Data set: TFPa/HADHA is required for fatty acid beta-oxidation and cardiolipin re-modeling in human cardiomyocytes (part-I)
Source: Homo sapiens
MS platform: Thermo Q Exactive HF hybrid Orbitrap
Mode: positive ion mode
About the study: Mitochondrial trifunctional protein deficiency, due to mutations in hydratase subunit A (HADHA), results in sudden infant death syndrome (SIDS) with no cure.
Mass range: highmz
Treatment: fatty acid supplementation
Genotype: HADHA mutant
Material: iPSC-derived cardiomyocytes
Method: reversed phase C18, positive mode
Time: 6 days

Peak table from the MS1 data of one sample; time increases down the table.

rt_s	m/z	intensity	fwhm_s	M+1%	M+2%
643	1772.453	2.1e5	4	139	-
643	1321.239	1.3e5	4	-	-
643	1714.714	1.2e5	2	-	-
643	1508.345	1.1e5	5	36	-
643	1293.215	1.1e5	4	93	-
643	1661.535	9.2e4	4	-	-
643	1714.772	9.0e4	4	-	-
643	1859.437	8.7e4	3	-	-
643	1706.471	8.2e4	4	-	-
643	1740.794	8.1e4	2	-	-
643	1716.782	7.8e4	2	-	-
643	1742.799	6.9e4	2	-	-
643	1733.491	6.1e4	2	-	-
643	1750.449	5.6e4	3	-	-
643	1838.612	5.4e4	2	-	-
643	1469.018	4.7e4	5	-	-
643	1917.397	4.6e4	3	-	-
643	1915.401	4.3e4	4	-	-
643	1841.451	3.3e4	2	-	-
643	1940.408	3.2e4	5	137	-
643	1863.630	3.1e4	3	-	-
644	1319.233	2.5e5	4	96	-
644	1756.496	1.9e5	5	108	87
644	1802.485	1.5e5	4	52	-
644	1869.593	1.4e5	7	-	-
644	1858.443	9.2e4	6	-	-
644	1295.222	6.1e4	2	-	-
644	1887.466	4.6e4	4	-	-
644	1364.425	3.5e4	3	-	-
644	1467.003	3.2e4	1	-	-
644	1322.242	4.0e4	4	-	-
644	1449.977	3.9e4	1	-	-
644	1367.420	3.7e4	2	-	-
644	1918.396	4.1e4	5	-	-
645	1824.498	2.1e5	4	162	-
645	1835.538	6.3e4	5	67	-
645	1860.442	5.9e4	5	79	-
645	1451.990	4.9e4	1	-	-
645	1532.356	1.5e5	6	107	68
645	1782.506	1.3e5	6	139	80
645	1741.802	1.1e5	4	-	-
645	1808.519	9.9e4	3	105	82
645	1746.547	7.6e4	1	-	-
645	1767.820	6.9e4	3	-	-
645	1324.187	6.8e4	7	111	-
645	1943.413	5.6e4	1	-	-
645	1365.421	3.9e4	4	131	-
645	1741.738	1.1e5	2	-	-
645	1882.453	7.0e4	5	130	-
645	1560.379	5.1e4	4	-	-
645	1299.176	4.7e4	3	49	-
645	1834.533	4.4e4	4	-	-
646	1850.511	9.3e4	4	159	-
646	1912.477	4.6e4	3	-	-
646	1944.417	4.3e4	5	-	-
646	1326.193	3.5e4	3	-	-
646	1498.409	1.3e5	4	131	-
646	1558.370	7.8e4	4	106	-
646	1791.615	7.2e4	2	-	-
646	1298.171	4.8e4	3	-	-
646	1504.406	4.7e4	4	-	-
646	1877.531	4.6e4	4	91	74
647	1908.472	4.3e4	2	146	-
647	1503.407	8.0e4	4	-	-
647	1813.616	1.4e5	4	123	84
647	1774.550	9.1e4	2	115	76
647	1968.433	3.9e4	4	94	69
647	1696.499	3.6e4	3	107	-
648	1298.050	1.0e5	4	84	45
648	1748.532	7.0e4	4	120	-
648	1895.609	5.4e4	4	-	-
648	1722.516	5.2e4	3	118	-
648	1800.574	5.1e4	2	132	109
648	1272.035	8.8e4	6	86	39
650	1755.538	3.8e4	8	62	-
650	1698.515	3.9e4	6	-	-
652	1839.635	8.8e4	4	-	-
652	1841.641	6.9e4	4	48	-
652	1733.559	5.2e4	4	-	-
652	1699.519	4.6e4	5	67	30
653	1759.574	1.4e5	3	109	89
653	1840.638	1.0e5	5	-	-
653	1734.562	5.2e4	4	-	-
654	1785.589	3.2e5	3	121	82
654	1724.531	7.0e4	5	109	-
654	1865.651	6.3e4	3	136	100
654	1892.670	3.3e4	4	78	-
654	1811.606	2.1e5	4	126	95
654	1896.621	1.9e5	4	138	95
654	1777.568	1.1e5	4	67	-
654	1750.548	9.7e4	5	117	74
654	1726.588	9.3e4	3	112	74
654	1806.564	5.3e4	4	125	-
654	1780.548	4.8e4	4	110	69
654	1692.552	4.5e4	4	71	36
654	1265.066	4.4e4	4	83	-
654	1832.589	3.8e4	5	115	81
654	1754.535	3.4e4	5	-	-
654	1922.638	3.8e4	5	-	-
655	1802.579	4.9e4	5	116	-
